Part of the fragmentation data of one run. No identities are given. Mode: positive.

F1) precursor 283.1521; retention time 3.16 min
128.0641(13)
139.1059(13)
149.1302(14)
163.0393(14)
167.1090(14)
180.1931(15)
181.0437(15)
207.1411(16)
243.0909(14)
251.0881(16)
269.0659(16)
281.1355(44)
281.2077(14)
283.1499(100)

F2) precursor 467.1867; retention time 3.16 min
171.0675(15)
211.1333(17)
214.1022(17)
222.1147(15)
238.8642(19)
239.0765(15)
287.8246(16)
364.6665(20)
370.3517(18)
394.8716(20)
395.1960(15)
407.0990(15)
427.1089(21)
467.1870(100)

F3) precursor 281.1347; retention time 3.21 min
121.0280(49)
121.0630(43)
127.0727(48)
143.0848(50)
150.0285(58)
167.1001(58)
211.1391(56)
239.0551(65)
239.1351(50)
265.1411(87)
279.0824(63)
279.1349(63)
279.1602(45)
281.1354(100)

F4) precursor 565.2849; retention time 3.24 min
170.0382(39)
220.0580(30)
251.1237(31)
263.0245(31)
265.1430(31)
267.1595(43)
281.1511(31)
323.1456(64)
323.1756(32)
405.2580(41)
498.4838(38)
563.1448(32)
563.2094(31)
565.2868(100)

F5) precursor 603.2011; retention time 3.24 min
143.0825(52)
212.0482(63)
241.0472(49)
245.0748(54)
249.1220(53)
261.1364(89)
279.1190(53)
283.1169(49)
317.0577(54)
327.1486(72)
338.0962(58)
365.1266(84)
366.1390(54)
603.2092(100)

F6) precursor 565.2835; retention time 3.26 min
203.0934(12)
260.1080(12)
283.1562(11)
307.1353(11)
321.1178(11)
321.1455(12)
328.1176(11)
337.0977(19)
374.0918(13)
489.2615(15)
547.3239(14)
563.1379(15)
563.2176(22)
565.2856(100)

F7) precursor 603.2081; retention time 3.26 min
139.0402(43)
171.0805(45)
249.1127(100)
267.1203(41)
291.1128(42)
312.9634(36)
368.2213(38)
369.0352(51)
426.1387(38)
449.1583(39)
529.1729(40)
587.3051(96)
587.7634(44)
603.2036(93)

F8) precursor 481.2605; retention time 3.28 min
141.0730(10)
146.0450(11)
147.0835(11)
181.0482(11)
193.0686(8)
202.0085(10)
267.1530(9)
270.0626(9)
307.0760(10)
321.1035(11)
393.1334(8)
479.1447(9)
479.7025(10)
481.2597(100)

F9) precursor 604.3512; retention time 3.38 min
95.0790(20)
99.0437(19)
129.0571(20)
137.0596(19)
138.0610(23)
177.1097(30)
201.0028(29)
247.0637(21)
299.9678(22)
345.1593(21)
429.2507(25)
473.1212(22)
587.3237(50)
604.3542(100)

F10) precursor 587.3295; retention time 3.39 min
128.8717(57)
134.0863(60)
155.0741(68)
243.1189(62)
276.1542(68)
303.1556(62)
305.1454(100)
327.2043(84)
349.1718(75)
418.7917(61)
435.2093(70)
485.3119(65)
508.9410(61)
578.8132(61)

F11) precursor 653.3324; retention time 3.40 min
196.9096(9)
201.0592(9)
205.1038(10)
255.9837(10)
299.1169(9)
343.0858(10)
346.1584(9)
359.1575(11)
408.1921(10)
411.2540(10)
415.1542(12)
449.1331(9)
620.0272(11)
653.3353(100)

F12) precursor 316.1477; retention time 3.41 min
99.0853(6)
151.0395(6)
177.1099(6)
191.0331(9)
197.0828(8)
210.1137(9)
211.0842(7)
244.1627(8)
261.1267(7)
272.1338(7)
275.2619(7)
297.1492(11)
314.1618(13)
316.1481(100)

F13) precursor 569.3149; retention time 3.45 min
153.0543(23)
179.8779(30)
247.1385(29)
251.1219(24)
263.1340(26)
268.1548(26)
271.1035(24)
299.0547(30)
323.1453(23)
341.0887(25)
438.1119(23)
530.1299(24)
567.3029(55)
569.3174(100)

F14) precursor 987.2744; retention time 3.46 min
223.0916(49)
295.0823(33)
409.1816(33)
441.2336(39)
505.1303(100)
507.1325(56)
533.1676(34)
577.1714(34)
625.2563(37)
687.2704(35)
724.2268(35)
740.2168(37)
748.8682(39)
810.0870(33)

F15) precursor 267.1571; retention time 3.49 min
115.0515(4)
117.0692(5)
117.1079(4)
187.0867(4)
189.1286(4)
205.0853(4)
216.1251(4)
228.1560(4)
242.7372(5)
249.1094(17)
250.1127(5)
262.9307(4)
265.1365(11)
267.1557(100)

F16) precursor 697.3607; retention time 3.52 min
167.0717(3)
219.1318(3)
224.2377(3)
241.0996(3)
267.1529(3)
317.1392(3)
329.1531(3)
399.2263(3)
459.0575(3)
563.8325(3)
590.9138(3)
693.3054(3)
693.4077(5)
697.3615(100)

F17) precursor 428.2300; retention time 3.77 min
151.1029(21)
153.0887(23)
221.1486(39)
243.0721(26)
294.1939(22)
358.1958(22)
375.1624(21)
415.8880(32)
417.2461(25)
418.1519(24)
425.2030(57)
426.2145(24)
426.2593(37)
428.2297(100)

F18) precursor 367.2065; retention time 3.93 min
123.0391(31)
140.0560(20)
141.1274(18)
225.1029(27)
251.1219(46)
291.1808(18)
293.1301(20)
329.8902(18)
349.1122(17)
350.2400(17)
361.2312(18)
365.1358(92)
365.1895(26)
367.2084(100)

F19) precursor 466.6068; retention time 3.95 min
177.0833(58)
221.1398(100)
223.1036(61)
267.1481(69)
307.8332(70)
328.8587(59)
338.1873(59)
343.1982(71)
367.2058(57)
378.6556(60)
417.2124(62)
431.2112(70)
433.2968(67)
464.2359(57)

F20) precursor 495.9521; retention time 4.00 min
155.1023(32)
183.0954(32)
210.1163(28)
239.1502(28)
273.1161(30)
309.1720(28)
313.8441(29)
402.2500(37)
415.2551(33)
464.9651(29)
481.2590(30)
493.2443(39)
493.2876(31)
495.9479(100)

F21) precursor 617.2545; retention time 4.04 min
152.9237(10)
159.0459(9)
199.1359(11)
220.1580(8)
321.1137(9)
368.1329(10)
429.1509(11)
455.1589(9)
455.2820(10)
485.9469(9)
521.1901(11)
547.3139(9)
547.6213(9)
617.2527(100)

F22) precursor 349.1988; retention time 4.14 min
133.1015(9)
167.0047(12)
177.0753(9)
181.0837(9)
205.1633(9)
231.1388(11)
235.1198(9)
237.7916(9)
257.1470(10)
286.1991(10)
331.1889(9)
337.0863(9)
347.1473(9)
349.1967(100)

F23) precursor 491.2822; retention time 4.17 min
133.0904(51)
148.0070(55)
199.1185(53)
221.1387(73)
240.1209(58)
265.1461(100)
266.1745(66)
307.2085(59)
320.6863(54)
363.1249(50)
418.1562(57)
469.2635(57)
475.2532(50)
489.2467(97)

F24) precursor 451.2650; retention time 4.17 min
178.1098(19)
194.0571(16)
239.1596(20)
249.1074(19)
293.1844(27)
295.1918(22)
318.6934(18)
344.1909(18)
406.1557(22)
413.2622(20)
435.2546(20)
449.2416(31)
449.3142(18)
451.2632(100)

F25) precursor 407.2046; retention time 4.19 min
123.0419(42)
139.0378(19)
147.0738(23)
177.0939(19)
197.1134(23)
237.7396(22)
251.1502(23)
289.1396(20)
297.1132(22)
306.1488(18)
371.1218(18)
405.1994(19)
405.2331(54)
407.2031(100)

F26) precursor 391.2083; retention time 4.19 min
149.0236(27)
175.0682(27)
195.1010(28)
227.1302(42)
231.1692(24)
291.1248(25)
299.6712(27)
347.1920(26)
357.2511(32)
367.1258(32)
375.1417(52)
378.1910(26)
389.2563(100)
391.2119(68)

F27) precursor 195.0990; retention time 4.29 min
83.0239(44)
111.0834(50)
125.0613(38)
133.0556(31)
137.0967(39)
147.0471(29)
155.0230(37)
162.0546(29)
172.0788(50)
177.0091(45)
177.1256(40)
193.1173(27)
193.1376(31)
195.0986(100)

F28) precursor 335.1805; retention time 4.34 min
135.0443(16)
151.0687(12)
160.9948(17)
179.1073(12)
181.0677(17)
193.7855(15)
211.0724(13)
237.0986(12)
259.1010(15)
297.1956(16)
317.0185(18)
328.0885(17)
333.2044(40)
335.1850(100)

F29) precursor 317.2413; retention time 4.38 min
104.9751(19)
105.0302(21)
123.0418(23)
139.0753(20)
155.0800(19)
185.0450(21)
198.1846(100)
199.1835(19)
251.1660(23)
252.2027(19)
257.0800(19)
267.1266(24)
292.0675(26)
317.2406(48)

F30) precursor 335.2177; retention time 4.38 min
107.0840(40)
136.0709(35)
152.1421(41)
169.1101(43)
183.0523(35)
227.2728(37)
242.0491(34)
272.1597(35)
277.1814(46)
301.1820(29)
301.2097(35)
328.1353(34)
333.1636(100)
333.2033(55)

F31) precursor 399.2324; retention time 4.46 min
114.0885(30)
155.0974(32)
167.0715(30)
169.0920(34)
203.9990(35)
220.1227(35)
233.0582(31)
267.1266(31)
307.3548(31)
318.0255(32)
325.2485(33)
380.1946(34)
397.2994(31)
399.2336(100)

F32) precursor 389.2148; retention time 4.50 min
113.1380(11)
149.0256(16)
161.0603(12)
200.0948(12)
216.1308(11)
227.1198(11)
249.1261(12)
314.7896(12)
322.8531(13)
340.1335(17)
361.3517(11)
384.1243(11)
387.1473(15)
389.2115(100)

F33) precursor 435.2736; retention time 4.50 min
149.0790(32)
160.1145(55)
171.0594(30)
199.9456(32)
225.0787(32)
261.1134(32)
273.1455(30)
337.1630(27)
354.1727(35)
365.1375(35)
378.1365(33)
415.2427(34)
433.2567(68)
435.2685(100)

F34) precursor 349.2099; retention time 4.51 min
127.1107(72)
128.8399(85)
140.0416(100)
195.0453(82)
201.1492(62)
229.1640(79)
246.0319(59)
247.1290(72)
268.2043(64)
289.0175(69)
292.1559(84)
331.2117(64)
339.7775(66)
347.1920(70)

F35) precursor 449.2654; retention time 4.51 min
183.0765(63)
189.1202(61)
209.0789(57)
265.1329(58)
280.2103(56)
289.1596(64)
332.2328(63)
335.1818(100)
336.1920(63)
395.2390(66)
431.2763(57)
433.2676(73)
447.2412(93)
447.2751(77)

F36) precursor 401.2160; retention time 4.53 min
109.1036(32)
122.1098(30)
123.0772(30)
124.0440(29)
167.0999(25)
213.1217(27)
227.1263(34)
231.1238(31)
234.1473(32)
239.0641(25)
258.1023(34)
261.1071(28)
385.2136(30)
401.2197(100)

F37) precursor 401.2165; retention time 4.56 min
105.0669(26)
123.0705(31)
165.9877(25)
171.1116(26)
213.1304(29)
244.0660(33)
249.1073(25)
258.0926(29)
302.1292(31)
311.2226(27)
372.6799(25)
379.1436(25)
385.2174(25)
401.2120(100)

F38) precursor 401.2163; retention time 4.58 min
115.0365(44)
213.1116(28)
245.1400(36)
263.0758(28)
271.1034(36)
337.2143(33)
345.1736(30)
367.2400(32)
369.2375(37)
382.2776(30)
387.2749(29)
399.2167(48)
399.2306(33)
401.2136(100)

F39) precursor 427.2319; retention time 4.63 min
107.0901(5)
127.0770(6)
175.0839(5)
197.0099(5)
250.9105(5)
293.1501(5)
310.1455(5)
327.2021(6)
345.2216(5)
349.3424(5)
394.6774(6)
411.2044(5)
425.2434(10)
427.2300(100)

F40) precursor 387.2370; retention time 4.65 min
155.0998(44)
189.1092(42)
195.0758(48)
205.1490(38)
219.0137(38)
257.0959(38)
259.2065(35)
276.2000(38)
277.2131(48)
278.1053(44)
337.1068(54)
361.2420(37)
385.2045(39)
387.2358(100)

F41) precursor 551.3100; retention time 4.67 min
177.1123(41)
211.1677(42)
246.1100(39)
247.0686(40)
265.1458(40)
323.0784(40)
345.1846(41)
353.0798(39)
361.6507(44)
500.5737(41)
548.5952(44)
549.2994(73)
549.3783(62)
551.3066(100)

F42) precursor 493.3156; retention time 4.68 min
121.9206(74)
143.1084(78)
149.0231(88)
155.1072(84)
187.1819(78)
197.1188(74)
228.1347(86)
236.1218(100)
245.0807(74)
261.1083(90)
291.1565(83)
317.6848(79)
419.2350(84)
472.2851(79)

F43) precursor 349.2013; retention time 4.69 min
145.1153(14)
167.1872(16)
181.2175(12)
183.1006(13)
199.0599(17)
223.0645(13)
250.1353(13)
287.2031(15)
289.1730(16)
309.1576(12)
311.2188(12)
316.1327(12)
347.1846(37)
349.1999(100)

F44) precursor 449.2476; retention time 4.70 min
135.0441(23)
171.0984(28)
179.0191(27)
266.1578(28)
275.0698(30)
276.1668(28)
323.2392(31)
327.2090(27)
341.0848(23)
349.1927(26)
432.9441(31)
447.2474(40)
447.6696(27)
449.2463(100)

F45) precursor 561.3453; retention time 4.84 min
110.0725(40)
140.0465(35)
205.0523(34)
212.0162(41)
231.1329(34)
307.1771(34)
332.1279(36)
340.9859(40)
353.1512(67)
385.0770(48)
447.3293(41)
464.0645(51)
548.5677(53)
561.3426(100)

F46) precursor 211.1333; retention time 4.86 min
133.1039(28)
137.0990(42)
149.0638(59)
150.0607(28)
166.0210(38)
167.0716(32)
177.0462(46)
184.0851(47)
193.1044(38)
193.1268(33)
194.1125(32)
195.1260(34)
209.1193(28)
211.1302(100)

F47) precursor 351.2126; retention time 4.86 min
142.9204(16)
152.0758(20)
172.9101(15)
233.1099(15)
233.1646(20)
240.2040(17)
277.1768(15)
285.1631(15)
319.1873(16)
321.6884(14)
331.1491(15)
336.2574(18)
349.1962(14)
351.2117(100)

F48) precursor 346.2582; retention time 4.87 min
99.0812(71)
105.8559(70)
115.0578(71)
118.9285(70)
133.0993(73)
161.0983(65)
163.0773(63)
184.0824(100)
193.1985(75)
217.1914(63)
237.1537(90)
286.1790(63)
290.1455(73)
328.2543(92)

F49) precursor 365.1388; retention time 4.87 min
95.0847(70)
107.0819(53)
116.0313(67)
128.0595(53)
144.1055(48)
165.0198(48)
181.8989(53)
207.1066(61)
215.1751(56)
222.1264(46)
279.0821(62)
334.7445(52)
361.7834(49)
363.2203(100)

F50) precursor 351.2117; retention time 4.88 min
140.1101(12)
167.1026(16)
172.7847(11)
183.1036(9)
197.1303(10)
240.1271(10)
253.1954(9)
293.1164(8)
294.1703(11)
307.0865(12)
331.2291(8)
333.1808(8)
349.1950(42)
351.2137(100)

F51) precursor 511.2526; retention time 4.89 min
116.0593(26)
123.0398(32)
161.0555(24)
219.0405(26)
233.0402(45)
251.1788(31)
384.2418(29)
386.2380(26)
402.1945(33)
479.2579(25)
498.8037(28)
509.2532(41)
509.3058(69)
511.2478(100)

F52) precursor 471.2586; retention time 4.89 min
75.8832(36)
101.0244(31)
158.0762(40)
159.1114(28)
179.0648(34)
275.2090(30)
287.1734(32)
327.1233(36)
348.2277(36)
427.1789(34)
453.3313(45)
456.2303(30)
469.1335(31)
471.2590(100)

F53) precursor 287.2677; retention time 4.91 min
111.1170(28)
125.0926(24)
145.9560(22)
187.1603(28)
188.0708(27)
189.1615(28)
213.0521(20)
226.2165(100)
226.8711(22)
243.2336(26)
269.2029(32)
270.2522(23)
285.2871(32)
287.2685(69)

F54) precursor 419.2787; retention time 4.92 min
140.0748(70)
162.0294(60)
194.1091(66)
264.1262(67)
304.1532(60)
325.0924(62)
355.1664(59)
359.1813(57)
359.2176(61)
362.1584(79)
399.2524(81)
401.2587(100)
416.2212(71)
417.1845(70)

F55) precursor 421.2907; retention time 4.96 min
157.1019(22)
164.0117(21)
187.0733(26)
199.1279(24)
201.0423(21)
225.0911(26)
237.1480(33)
253.1449(24)
273.1099(26)
292.1803(22)
347.1850(26)
395.1567(21)
419.2759(69)
421.2898(100)

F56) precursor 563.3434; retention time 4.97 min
135.0827(23)
168.0715(24)
281.1312(47)
295.1955(23)
337.1091(30)
363.1822(30)
365.1306(40)
409.2144(30)
423.9929(26)
464.7298(26)
560.3407(47)
561.3163(33)
561.3469(100)
563.3488(75)

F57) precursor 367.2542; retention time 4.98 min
150.1991(10)
188.9152(13)
193.1183(11)
241.1212(12)
253.2206(10)
265.1331(10)
315.2244(12)
318.7183(12)
324.6834(10)
342.6897(10)
347.1862(13)
365.1358(100)
365.1933(30)
367.2498(35)

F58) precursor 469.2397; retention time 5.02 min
121.0717(24)
194.1181(23)
252.1734(33)
267.1658(29)
289.1836(23)
406.8258(24)
413.2662(26)
433.2223(27)
449.2425(26)
461.1449(26)
467.2140(31)
467.2465(57)
467.2610(50)
469.2423(100)

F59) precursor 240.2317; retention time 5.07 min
93.0712(23)
99.0792(7)
105.0342(23)
126.0605(23)
163.0699(18)
203.0620(22)
219.0196(20)
240.2309(100)

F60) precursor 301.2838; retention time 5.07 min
74.9670(5)
136.8171(5)
237.1874(5)
240.2305(100)
241.2318(19)
242.2659(5)
252.0625(5)
265.1103(5)
265.1783(7)
271.1198(6)
299.1819(4)

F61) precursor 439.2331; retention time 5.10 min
123.0750(15)
139.0167(14)
235.1443(13)
241.0408(18)
324.1242(14)
352.1756(15)
366.2263(16)
384.1402(14)
396.1698(15)
398.2007(13)
399.1425(13)
432.1955(13)
437.2431(14)
439.2273(100)

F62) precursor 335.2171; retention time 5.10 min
110.9723(34)
130.0719(46)
171.8127(39)
197.0547(34)
205.0694(33)
235.0436(39)
263.1696(44)
285.1094(38)
292.9391(38)
301.1753(51)
317.2099(52)
330.1178(48)
333.2078(100)
335.2156(53)

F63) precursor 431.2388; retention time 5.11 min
125.0636(51)
126.1030(61)
141.1651(52)
162.8716(48)
187.1357(52)
205.1150(52)
209.1568(48)
245.1505(55)
263.0759(50)
276.9748(66)
291.1466(68)
317.1780(55)
383.2162(53)
429.2596(100)

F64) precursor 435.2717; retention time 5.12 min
83.0149(12)
123.0795(13)
139.0449(14)
177.0881(15)
194.0849(14)
209.0475(13)
236.7924(13)
273.2183(14)
326.7886(13)
365.6592(17)
399.2447(13)
433.2577(36)
433.2951(16)
435.2679(100)

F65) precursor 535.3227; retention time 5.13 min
106.0691(19)
133.0649(21)
149.0963(22)
165.0916(19)
167.0717(24)
184.0706(22)
327.1557(20)
401.2291(21)
403.2010(21)
515.3051(20)
518.3110(44)
519.3323(19)
533.3096(31)
535.3182(100)

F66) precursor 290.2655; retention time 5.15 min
106.0846(45)
123.0530(41)
135.0536(68)
209.1137(38)
211.1766(37)
215.7800(48)
225.1575(36)
242.2506(46)
253.0370(41)
274.1764(35)
279.8475(43)
288.2164(46)
288.2906(100)
290.2684(37)

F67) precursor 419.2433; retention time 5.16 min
125.0703(53)
149.9334(45)
151.8502(41)
159.8881(43)
161.0858(42)
227.1346(45)
386.1127(45)
399.2419(63)
400.2516(40)
400.9818(44)
416.2009(66)
417.1312(43)
417.2003(57)
417.2600(100)

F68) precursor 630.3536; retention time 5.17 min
162.0674(47)
213.1132(81)
269.1541(52)
277.2202(46)
338.1143(48)
361.1971(56)
417.1476(63)
445.2019(47)
606.7965(47)
608.4057(55)
613.2974(57)
627.3307(48)
628.3808(59)
630.3450(100)

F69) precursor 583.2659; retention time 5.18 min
96.8533(38)
119.0827(32)
171.1395(42)
203.0962(32)
267.1594(35)
379.1920(35)
433.2101(30)
469.2164(34)
500.1960(30)
529.3514(31)
580.3463(31)
581.3185(63)
581.7328(29)
583.2744(100)

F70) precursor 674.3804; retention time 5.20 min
141.0871(16)
239.1042(19)
377.1932(16)
438.2287(16)
484.5752(16)
605.3118(17)
657.3613(18)
658.5811(21)
670.8733(21)
671.3527(20)
671.8926(27)
672.3575(20)
672.7507(18)
674.3721(100)

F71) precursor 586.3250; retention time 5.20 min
171.1039(31)
171.1377(22)
347.1921(25)
370.1601(23)
379.1687(22)
399.2659(20)
524.6498(24)
530.5243(21)
575.8383(26)
583.3091(30)
583.8387(24)
584.2585(41)
584.3327(47)
586.3215(100)

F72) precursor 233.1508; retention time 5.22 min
119.0458(32)
133.0993(26)
135.0675(25)
158.9658(52)
168.0714(36)
177.1469(35)
211.0927(50)
231.0875(26)
231.2207(37)
233.1514(100)

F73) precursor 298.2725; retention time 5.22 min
95.0870(32)
107.0861(34)
183.1009(33)
201.1522(39)
237.1140(38)
239.1688(31)
257.2389(35)
262.2521(38)
263.2568(35)
278.8429(48)
280.2626(100)
281.2601(40)
282.2098(28)
283.3076(28)

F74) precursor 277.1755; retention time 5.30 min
128.1159(17)
149.0282(15)
163.1511(11)
170.0200(21)
171.1377(15)
209.1310(15)
210.9482(24)
211.9989(26)
212.9882(16)
219.1642(18)
243.0443(11)
257.2428(16)
275.1811(14)
277.1783(100)

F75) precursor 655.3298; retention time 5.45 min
167.0380(35)
169.0971(39)
173.0959(42)
253.1126(32)
268.1586(36)
275.1755(33)
312.2274(35)
325.1996(36)
485.2845(34)
570.1917(33)
609.4803(40)
652.3922(72)
653.3955(32)
655.3292(100)

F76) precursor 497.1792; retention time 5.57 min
123.1192(29)
149.0816(33)
177.1045(26)
225.1625(20)
234.0865(21)
245.1962(26)
319.2159(21)
357.9060(21)
374.2418(27)
404.2206(21)
442.3046(21)
449.3648(18)
495.2905(36)
497.1795(100)

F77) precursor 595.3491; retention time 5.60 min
184.0771(21)
306.0339(24)
338.7805(24)
351.1827(25)
366.1274(25)
400.2408(27)
407.6652(36)
489.2436(27)
489.9130(24)
555.3666(24)
556.3521(23)
590.8505(22)
593.3134(37)
595.3497(100)

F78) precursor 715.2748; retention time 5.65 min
115.0600(26)
137.0586(48)
145.0297(67)
177.0548(100)
178.0650(22)
248.0781(22)
300.2917(27)
327.1578(54)
437.1944(57)
438.1869(30)
499.7329(23)
537.3214(22)
713.3466(33)
713.4297(24)

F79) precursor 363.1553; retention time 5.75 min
145.1107(54)
226.9519(48)
235.1168(48)
274.0675(42)
293.2013(42)
318.8887(35)
343.6592(46)
344.2166(43)
344.3203(41)
345.2180(38)
345.2772(45)
345.3142(47)
361.2346(39)
363.1580(100)

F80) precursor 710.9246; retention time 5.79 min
199.1652(42)
365.1339(45)
389.2359(44)
409.2581(55)
462.2439(48)
555.2709(41)
645.3777(42)
707.3524(83)
707.9135(62)
708.3546(48)
708.4048(60)
709.3947(100)
710.9157(58)
710.9330(58)

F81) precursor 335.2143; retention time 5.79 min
119.0870(29)
193.0160(10)
212.8197(32)
213.1450(34)
238.8425(45)
289.2072(29)
295.2019(26)
299.1545(26)
299.2578(40)
319.1909(34)
333.1587(40)
333.1932(100)

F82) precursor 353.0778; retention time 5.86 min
119.0826(44)
149.0572(39)
175.0603(35)
184.1364(30)
203.1414(34)
203.1812(33)
205.9881(48)
263.2308(33)
311.1228(100)
317.1779(47)
337.2290(30)
338.1031(36)
351.2162(26)
353.0759(71)

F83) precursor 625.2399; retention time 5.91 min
133.1016(12)
151.1519(13)
220.0696(14)
311.1248(41)
311.9395(12)
335.2109(12)
337.1056(100)
338.1044(18)
367.2135(14)
399.2221(12)
415.2174(14)
530.2720(14)
609.4073(14)
611.4118(14)

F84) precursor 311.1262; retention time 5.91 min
113.1021(13)
137.1317(11)
139.1106(13)
142.9370(36)
149.0569(15)
166.8890(13)
170.1341(13)
178.0992(12)
277.2399(14)
300.1675(13)
309.1312(18)
309.2001(14)
309.2421(14)
311.1252(100)

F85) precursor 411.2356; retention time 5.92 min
98.9743(19)
109.0974(18)
123.0817(18)
144.9765(17)
191.1678(22)
216.1368(23)
228.1770(24)
359.1195(17)
371.1946(21)
373.1490(18)
393.2634(17)
409.1973(31)
409.2646(26)
411.2359(100)

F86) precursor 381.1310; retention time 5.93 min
101.0824(10)
194.0877(10)
246.7915(15)
256.8506(15)
337.0356(11)
343.1207(11)
343.2317(11)
352.1907(11)
359.1989(11)
361.2879(11)
363.2123(11)
379.2137(14)
379.2450(20)
381.1286(100)

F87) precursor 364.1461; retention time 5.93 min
142.9491(66)
167.9914(68)
202.7787(73)
227.1261(61)
260.1466(59)
305.1063(58)
305.1272(100)
318.9352(74)
321.2498(57)
323.1379(66)
324.1315(55)
341.1217(91)
342.6861(69)
350.1692(49)

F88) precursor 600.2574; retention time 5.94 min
107.0841(58)
151.0737(61)
245.1340(59)
253.1795(69)
285.2440(63)
311.1207(100)
368.2556(61)
383.2320(83)
408.2564(59)
461.2520(66)
468.6767(58)
581.4064(65)
586.8373(59)
596.3193(59)

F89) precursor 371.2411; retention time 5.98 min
95.0886(23)
127.1107(20)
137.0360(32)
144.1125(24)
146.0688(27)
171.1028(50)
189.1120(27)
217.7724(26)
220.8910(22)
261.1134(27)
269.2549(23)
280.1636(27)
306.9466(37)
371.2418(100)

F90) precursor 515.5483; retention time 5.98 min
159.0886(38)
182.1002(33)
184.0715(54)
185.9395(38)
258.2762(100)
259.2843(39)
263.2404(42)
275.1425(36)
301.1647(33)
364.2101(33)
389.3063(38)
465.3083(34)
491.2836(46)
512.3530(54)

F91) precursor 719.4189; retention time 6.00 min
88.0300(18)
177.1335(17)
183.1088(15)
223.1717(14)
252.1732(16)
377.8928(21)
481.2661(15)
481.3249(14)
511.1922(14)
521.2448(16)
701.0719(15)
717.3957(14)
717.4471(15)
719.4151(100)

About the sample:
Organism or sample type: Homo sapiens
Acquired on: maXis
Method: electrospray ionization (positive), C18 reverse phase, maXis Impact
Material: skin swab
Clinical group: healthy
Extract: ethanol-water (1:1)
Study: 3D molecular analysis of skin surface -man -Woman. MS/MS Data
